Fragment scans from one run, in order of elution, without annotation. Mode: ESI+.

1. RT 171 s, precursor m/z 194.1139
peak_mz: 93.0694,94.9615,98.0623,107.0504,108.0510,113.9430,130.9795,131.9251,133.0149,135.0455,136.0485,137.9699,151.0308,170.9639
Relative intensity: 137,69,69,819,61,79,73,96,74,999,270,74,63,74

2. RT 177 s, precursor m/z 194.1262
peak_mz: 89.9387,107.0486,108.9651,135.0441,136.0490,136.9273,137.0618,153.0214,153.1072,155.9759,162.9005,169.1358,170.9947,186.9380
Relative intensity: 69,625,86,999,95,120,105,101,80,97,88,101,101,116

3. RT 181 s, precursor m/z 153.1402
peak_mz: 80.9376,84.9590,85.9410,86.9476,89.0059,97.9332,108.0735,109.0767,116.9297,118.9187,118.9600,125.1074,131.0738,153.1388
Relative intensity: 79,110,98,91,101,79,93,88,115,125,98,110,113,999

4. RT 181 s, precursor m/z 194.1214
peak_mz: 84.9633,98.0582,105.0480,107.0491,109.9321,113.9630,135.0450,138.0439,149.0136,149.0484,170.9160,188.9236,190.9012,194.1211
Relative intensity: 63,63,63,662,54,56,999,62,55,123,60,55,64,92

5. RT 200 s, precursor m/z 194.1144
peak_mz: 85.9445,96.9404,100.9708,107.0489,108.0532,109.9350,110.9895,113.9641,134.9113,135.0453,136.9301,140.8970,172.0149,176.0722
Relative intensity: 85,85,82,492,165,97,79,68,99,999,88,69,88,72

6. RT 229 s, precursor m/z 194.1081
peak_mz: 84.9379,101.9537,107.0500,107.9035,120.9800,124.0124,129.0235,135.0450,136.0448,137.0928,157.9751,178.9519,181.0161,187.0270
Relative intensity: 106,64,410,54,85,70,55,999,55,53,53,54,53,57

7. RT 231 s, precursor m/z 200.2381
peak_mz: 85.1012,97.1025,115.9602,116.1454,117.1470,117.9368,120.9517,129.0734,132.9683,140.9607,156.9743,158.9662,169.0800,200.2388
Relative intensity: 54,24,19,466,63,30,18,18,26,38,35,26,40,999

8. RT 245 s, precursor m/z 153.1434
peak_mz: 82.0643,90.9004,93.9002,94.0297,106.0654,108.0598,111.0542,112.9932,127.0892,133.0175,139.0638,145.0662,147.0267,153.1406
Relative intensity: 62,115,97,95,120,52,100,177,60,125,87,87,85,999

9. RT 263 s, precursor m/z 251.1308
peak_mz: 84.9598,91.0558,114.9701,121.0284,130.8883,141.0241,149.0623,149.0905,172.8644,172.9420,183.0003,184.1197,191.1747,199.9301
Relative intensity: 227,144,82,397,90,134,999,93,103,124,113,100,124,116

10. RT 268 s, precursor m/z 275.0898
peak_mz: 88.0765,102.0927,106.0886,140.9156,161.9799,176.8930,188.9636,193.9140,196.9109,202.8964,217.0889,218.8752,236.8858,256.2622
Relative intensity: 584,579,999,231,282,246,231,251,318,241,251,231,277,748

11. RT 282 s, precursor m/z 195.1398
peak_mz: 107.0514,108.0553,112.9894,113.9103,115.9804,118.0233,131.0057,135.0444,136.0476,146.0864,149.1316,153.1034,162.8975,163.0468
Relative intensity: 544,97,51,65,75,58,78,999,148,66,54,67,71,61

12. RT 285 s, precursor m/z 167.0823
peak_mz: 78.9846,83.0629,84.9605,85.9479,102.0148,120.0808,121.0792,121.0903,124.0448,124.0976,125.9857,131.9757,151.0957,158.9978
Relative intensity: 70,72,999,96,113,165,62,92,74,105,86,90,92,96

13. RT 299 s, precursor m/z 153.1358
peak_mz: 80.0495,81.9640,84.9583,90.9528,92.8982,95.0708,96.9398,97.9328,120.9423,125.1051,133.9549,134.0654,136.9284,139.1158
Relative intensity: 521,680,680,478,927,709,463,622,376,999,565,535,897,753

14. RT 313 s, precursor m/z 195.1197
peak_mz: 77.0405,88.0169,91.0520,102.9745,107.0481,131.9416,133.1000,135.0452,136.0487,139.0518,139.9613,150.0541,172.9833,191.9487
Relative intensity: 74,70,74,52,405,49,54,999,60,59,113,63,67,68

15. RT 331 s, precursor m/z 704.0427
peak_mz: 98.9526,113.1339,184.0742,198.9023,269.8508,282.0410,321.0279,375.9625,402.8953,406.8123,565.0001,578.9992,594.8987,644.0111
Relative intensity: 114,127,999,92,98,112,156,101,101,103,114,103,101,235

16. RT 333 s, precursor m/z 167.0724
peak_mz: 84.9604,95.0513,102.9753,108.0228,109.9696,114.9619,121.0337,124.0878,124.9365,125.0040,125.0729,131.0829,141.9809,149.0151
Relative intensity: 999,113,108,66,79,102,106,145,72,79,147,86,88,77

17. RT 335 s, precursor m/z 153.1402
peak_mz: 84.0713,90.9475,94.0286,96.0793,96.8973,97.0814,111.0918,113.9609,124.0998,125.1063,125.9622,126.1053,139.0101,153.1379
Relative intensity: 69,149,54,170,63,126,114,68,62,125,95,56,57,999

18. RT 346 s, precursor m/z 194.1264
peak_mz: 97.9680,107.0502,118.9437,119.0585,132.9305,135.0452,136.0471,136.9331,152.9627,154.0729,154.9980,155.9761,181.0697,181.9775
Relative intensity: 56,443,58,44,57,999,83,38,89,50,53,46,59,50

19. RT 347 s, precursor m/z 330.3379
peak_mz: 84.9606,102.0865,144.9915,150.8960,173.8787,186.9279,188.8550,211.0276,273.0009,287.1241,287.3083,305.9292,322.8642,330.3404
Relative intensity: 75,59,59,116,75,74,71,59,78,87,80,62,62,999

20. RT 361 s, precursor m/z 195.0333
peak_mz: 90.9062,91.0528,92.8999,102.9401,105.0432,107.0490,130.9834,133.9264,135.0455,136.0507,154.9440,154.9790,176.9950,180.9148
Relative intensity: 63,89,131,49,66,316,57,52,999,69,57,48,63,145

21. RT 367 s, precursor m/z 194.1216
peak_mz: 107.0505,118.0606,121.0410,125.0724,128.9545,135.0438,136.9626,140.9508,148.1134,149.0729,162.9979,168.9466,169.1367,184.9440
Relative intensity: 373,78,105,92,82,999,68,68,94,88,78,88,78,74

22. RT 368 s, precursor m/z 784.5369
peak_mz: 90.9796,115.9622,169.0451,184.0731,256.9939,312.2976,413.7545,443.7845,506.5001,509.7132,524.5048,525.5226,542.9211,711.8450
Relative intensity: 66,66,77,164,86,84,75,75,63,68,999,133,66,68

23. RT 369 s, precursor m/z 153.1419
peak_mz: 79.0549,81.0714,90.9468,94.9017,98.0825,108.9594,110.0800,111.0917,112.1124,118.9712,131.9312,137.0029,153.1386
Relative intensity: 75,58,75,62,125,64,61,55,106,58,64,70,999

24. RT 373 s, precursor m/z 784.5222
peak_mz: 99.9895,144.0612,184.0733,240.0770,301.0821,479.4738,524.5060,525.5056,526.5063,545.0107,604.4894,650.2435,666.4880,725.5484
Relative intensity: 87,87,150,105,120,92,999,348,112,80,77,95,95,85

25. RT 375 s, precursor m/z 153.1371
peak_mz: 82.0651,90.9012,95.0618,96.0837,97.9304,98.0824,107.0784,109.0727,112.9555,115.9443,116.0648,125.1103,140.0342,153.1391
Relative intensity: 61,43,127,64,53,62,61,47,62,52,99,59,83,999

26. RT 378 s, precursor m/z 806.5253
peak_mz: 144.9299,184.0772,255.9973,292.9754,334.2716,465.2108,472.2572,482.0192,485.1791,546.4890,606.5203,616.7126,750.5806,777.7281
Relative intensity: 75,999,63,97,104,63,66,65,68,122,88,71,75,83

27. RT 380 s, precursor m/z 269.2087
peak_mz: 127.0945,151.0201,155.0695,163.1478,184.2121,186.2223,195.8817,208.8837,217.0569,220.8838,227.0294,227.0924,238.8649,250.0804
Relative intensity: 243,237,352,277,485,999,237,243,352,231,248,283,294,387

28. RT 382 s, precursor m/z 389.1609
peak_mz: 91.0536,211.0226,212.0261,229.0368,230.0346,247.0448,248.0492,269.0399,287.0580,288.0584,305.0676,306.0732,323.0771,324.0750
Relative intensity: 465,398,230,785,112,999,339,101,351,206,225,83,432,199

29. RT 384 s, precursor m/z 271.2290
peak_mz: 100.0780,108.0883,109.1024,118.9817,156.0500,161.0373,174.0464,184.2059,186.2233,187.2235,188.2277,191.1081,230.8350,254.8677
Relative intensity: 150,95,147,156,144,92,115,227,999,210,115,127,92,95

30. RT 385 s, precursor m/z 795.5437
peak_mz: 164.9377,184.0729,244.8797,264.2689,282.2768,491.3000,518.4863,520.5100,536.5134,542.4907,615.8683,741.5583,754.9745,795.5448
Relative intensity: 49,70,52,158,52,63,89,83,68,52,63,55,52,999

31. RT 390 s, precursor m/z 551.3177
peak_mz: 109.1044,184.0725,204.0064,259.1153,265.2808,313.8126,378.0664,381.7621,385.2767,405.1835,548.0538,549.3467,549.3937,551.3151
Relative intensity: 92,96,103,88,86,84,92,115,88,84,115,96,119,999

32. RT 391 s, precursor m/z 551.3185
peak_mz: 80.9536,126.0536,158.0386,184.0832,212.8859,235.0718,236.0401,262.1295,297.2351,325.1970,335.9902,385.2821,549.3154,551.3187
Relative intensity: 87,99,140,126,109,89,113,126,115,86,93,95,103,999

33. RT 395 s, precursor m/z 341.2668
peak_mz: 90.9788,93.0706,96.0801,126.1028,152.1056,153.1333,163.0756,165.1246,184.0750,225.0954,264.2692,267.1816,325.1521,341.2641
Relative intensity: 42,43,42,47,48,47,42,63,105,56,116,55,61,999

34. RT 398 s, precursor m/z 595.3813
peak_mz: 129.9421,184.0726,202.9012,204.0111,224.0529,225.0394,264.9882,326.8857,513.2819,519.9185,566.6089,583.3749,593.3865,595.3864
Relative intensity: 94,70,93,87,118,67,89,79,99,87,75,81,129,999

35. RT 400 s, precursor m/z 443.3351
peak_mz: 90.9768,147.9556,152.9963,174.1383,184.0750,184.8952,211.0303,221.1254,226.0107,282.1273,332.9757,344.1393,441.3213,443.3359
Relative intensity: 99,62,72,47,105,52,44,44,55,87,55,70,78,999

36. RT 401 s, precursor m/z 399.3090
peak_mz: 118.9706,130.9971,137.1390,147.1176,159.9733,180.9687,181.0508,184.0734,189.0555,307.1906,321.8208,374.9727,397.2988,399.3069
Relative intensity: 41,41,45,43,38,54,46,235,45,39,44,42,39,999

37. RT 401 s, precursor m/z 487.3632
peak_mz: 123.0427,140.0729,171.0261,184.0721,191.1075,217.9698,247.7191,255.2354,256.2916,311.2969,364.7839,429.2162,485.2452,487.3630
Relative intensity: 20,19,23,33,24,21,26,33,19,23,18,20,19,999

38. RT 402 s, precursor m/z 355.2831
peak_mz: 77.0070,78.9847,86.0981,103.0230,119.0519,125.0009,131.0514,133.0665,147.0866,184.0732,214.0683,264.2662,333.2865,355.2814
Relative intensity: 83,104,46,61,65,143,35,74,64,263,35,64,34,999

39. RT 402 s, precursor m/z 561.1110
peak_mz: 86.0977,91.0654,107.9708,184.0751,201.8575,221.2017,253.1065,261.8546,370.1135,411.1650,518.1780,558.3026,559.4606,561.1104
Relative intensity: 77,153,93,215,89,95,91,79,87,133,109,79,95,999

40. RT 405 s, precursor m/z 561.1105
peak_mz: 171.0048,184.0745,184.8918,193.0376,220.0285,237.0135,262.0731,276.9893,282.0598,315.0965,338.2349,558.4156,559.2794,561.1112
Relative intensity: 83,204,89,128,111,104,107,81,131,85,92,105,94,999

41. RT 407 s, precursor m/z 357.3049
peak_mz: 77.0101,95.0878,105.0346,115.0573,115.9644,133.0695,161.0961,171.1205,184.0754,190.1379,264.2690,265.2732,355.1620,355.2826
Relative intensity: 44,39,37,72,52,132,48,37,109,37,118,61,54,999

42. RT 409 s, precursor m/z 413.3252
peak_mz: 83.0618,115.9660,119.0830,139.1121,145.0769,153.0192,178.0183,184.0773,236.0639,238.0385,239.1199,333.3023,339.1631,413.3250
Relative intensity: 70,62,89,76,85,64,83,86,61,62,67,62,83,999

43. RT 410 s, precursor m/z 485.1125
peak_mz: 99.1129,123.1160,184.0700,225.1123,227.0382,240.2454,251.1481,281.9982,284.0514,315.1564,317.1146,421.1444,445.3885,485.1113
Relative intensity: 25,26,39,22,23,27,22,26,35,22,23,25,22,999

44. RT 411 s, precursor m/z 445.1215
peak_mz: 97.1011,128.9540,140.0737,149.0441,168.9910,184.8903,225.0447,227.0509,315.2256,359.0234,360.0252,387.2995,443.3012,443.3355
Relative intensity: 53,43,51,55,53,127,130,46,42,45,78,47,154,999

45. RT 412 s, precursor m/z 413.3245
peak_mz: 90.9777,119.0873,140.9762,180.1767,182.0352,184.0797,215.0448,237.0548,239.9989,346.9979,357.1432,370.3439,411.1740,413.3255
Relative intensity: 113,113,127,110,137,189,113,110,110,110,115,118,120,999

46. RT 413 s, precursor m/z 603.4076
peak_mz: 140.0656,151.0746,237.0994,242.1638,243.2164,264.9607,265.1236,266.2842,373.1628,424.7615,574.1049,601.4531,601.4897,603.4097
Relative intensity: 125,120,118,101,108,115,94,108,99,99,104,120,115,999

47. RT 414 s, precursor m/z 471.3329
peak_mz: 85.1007,183.0459,208.9372,214.9722,219.1136,221.0831,229.0210,240.2334,279.1906,284.8138,314.2231,369.3236,449.2656,471.3297
Relative intensity: 88,77,77,67,96,69,67,190,69,72,79,90,129,999

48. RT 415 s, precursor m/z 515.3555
peak_mz: 187.0229,220.0062,226.1095,240.8997,252.8725,276.8638,283.2653,345.2357,351.1747,438.0613,499.3748,513.2813,513.3716,515.3593
Relative intensity: 54,69,56,55,60,56,90,54,86,59,63,60,71,999

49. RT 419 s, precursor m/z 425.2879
peak_mz: 116.9825,173.0018,184.0729,205.9501,220.0118,237.1049,265.2426,297.2614,301.1429,315.1147,365.1512,368.1961,408.2933,425.2884
Relative intensity: 46,44,112,43,46,64,44,44,71,100,62,58,44,999

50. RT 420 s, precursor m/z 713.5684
peak_mz: 93.0698,184.0728,185.0694,219.2183,242.9218,264.2684,311.2693,317.2717,385.2817,393.2832,577.5226,625.5292,639.5386,713.5754
Relative intensity: 57,999,42,45,40,50,54,38,43,48,144,40,42,119

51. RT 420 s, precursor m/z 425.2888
peak_mz: 90.9833,123.0478,167.1081,182.0339,184.8854,187.0071,226.0922,251.1607,255.1540,313.1268,344.1393,355.1433,423.2224,425.2847
Relative intensity: 623,517,964,482,999,470,505,529,517,505,470,635,494,905

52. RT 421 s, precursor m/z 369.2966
peak_mz: 80.9468,86.0995,140.1188,184.0757,184.8824,191.1433,215.1609,248.0878,264.2693,266.9977,285.1015,285.1377,317.0909,369.2968
Relative intensity: 124,85,88,175,115,97,106,130,122,99,90,99,112,999

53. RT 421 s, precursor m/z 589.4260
peak_mz: 90.9799,105.0679,128.9566,214.1054,272.9494,277.1864,281.9661,295.1636,297.2596,310.3142,336.9892,510.3055,587.4023,589.4262
Relative intensity: 128,71,71,60,61,101,61,85,77,88,71,74,73,999

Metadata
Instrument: maXis
Run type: blank
Method: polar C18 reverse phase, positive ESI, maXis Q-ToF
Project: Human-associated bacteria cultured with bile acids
